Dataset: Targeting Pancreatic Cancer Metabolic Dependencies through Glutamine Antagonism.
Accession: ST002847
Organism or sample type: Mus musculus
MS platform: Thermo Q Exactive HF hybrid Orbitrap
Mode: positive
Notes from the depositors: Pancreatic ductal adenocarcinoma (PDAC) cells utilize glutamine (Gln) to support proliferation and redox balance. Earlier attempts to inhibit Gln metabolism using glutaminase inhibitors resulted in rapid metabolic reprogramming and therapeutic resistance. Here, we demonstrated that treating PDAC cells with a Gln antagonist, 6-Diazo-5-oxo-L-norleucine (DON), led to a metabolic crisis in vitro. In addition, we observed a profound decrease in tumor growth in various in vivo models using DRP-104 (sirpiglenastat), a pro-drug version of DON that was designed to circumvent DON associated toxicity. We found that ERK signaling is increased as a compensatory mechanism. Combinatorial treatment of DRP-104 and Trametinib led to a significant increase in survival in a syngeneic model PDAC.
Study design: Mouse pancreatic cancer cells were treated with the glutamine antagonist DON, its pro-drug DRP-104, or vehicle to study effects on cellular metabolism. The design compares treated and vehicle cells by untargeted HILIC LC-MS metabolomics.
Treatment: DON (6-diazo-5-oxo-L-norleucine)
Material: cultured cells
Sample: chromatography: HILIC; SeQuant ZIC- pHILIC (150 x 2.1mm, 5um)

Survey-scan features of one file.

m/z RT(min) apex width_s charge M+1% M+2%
105.9539 4.29 7.1e4 88 - - -
123.1044 4.32 2.1e5 8 - - -
79.0420 4.32 2.1e5 8 - - -
648.6267 4.32 1.5e5 142 - - -
78.1097 4.32 8.5e4 15 - - -
78.0939 4.32 6.9e4 9 - - -
122.0453 4.32 5.5e4 26 - - -
122.0248 4.32 4.7e4 12 - - -
731.6039 4.32 3.6e4 124 - - -
78.0764 4.34 1.9e5 15 - - -
749.6217 4.34 1.7e5 48 - - -
125.1071 4.34 8.0e4 29 - - -
630.6159 4.34 7.5e4 18 1 54 -
122.0066 4.34 7.2e4 25 - - -
89.0714 4.34 6.8e4 19 - - -
487.8767 4.34 5.7e4 30 - - -
78.0954 4.34 5.6e4 33 - - -
702.5603 4.34 3.8e4 34 - - -
78.0541 4.34 3.6e4 27 - - -
700.5253 4.34 3.3e4 10 - - -
78.0992 4.37 2.2e5 13 - - -
78.0880 4.37 1.9e5 11 - - -
123.0725 4.37 1.0e5 16 - - -
78.1110 4.37 9.2e4 19 - - -
122.0226 4.37 9.0e4 18 - - -
122.6385 4.37 8.9e4 20 - - -
122.0237 4.37 7.8e4 21 - - -
78.0938 4.37 6.3e4 34 - - -
803.6681 4.37 6.1e4 31 - - -
78.0341 4.37 6.1e4 6 - - -
828.6811 4.37 5.8e4 57 - - -
121.9459 4.37 4.5e4 23 - - -
78.0639 4.37 3.8e4 33 - - -
622.6104 4.37 3.6e4 21 - - -
120.0806 4.37 3.3e4 8 - - -
146.0597 4.37 3.1e4 10 - - -
123.0690 4.40 2.5e5 14 - - -
78.0767 4.40 2.3e5 11 - - -
123.0415 4.40 2.1e5 12 - - -
122.7588 4.40 1.8e5 17 3 27 -
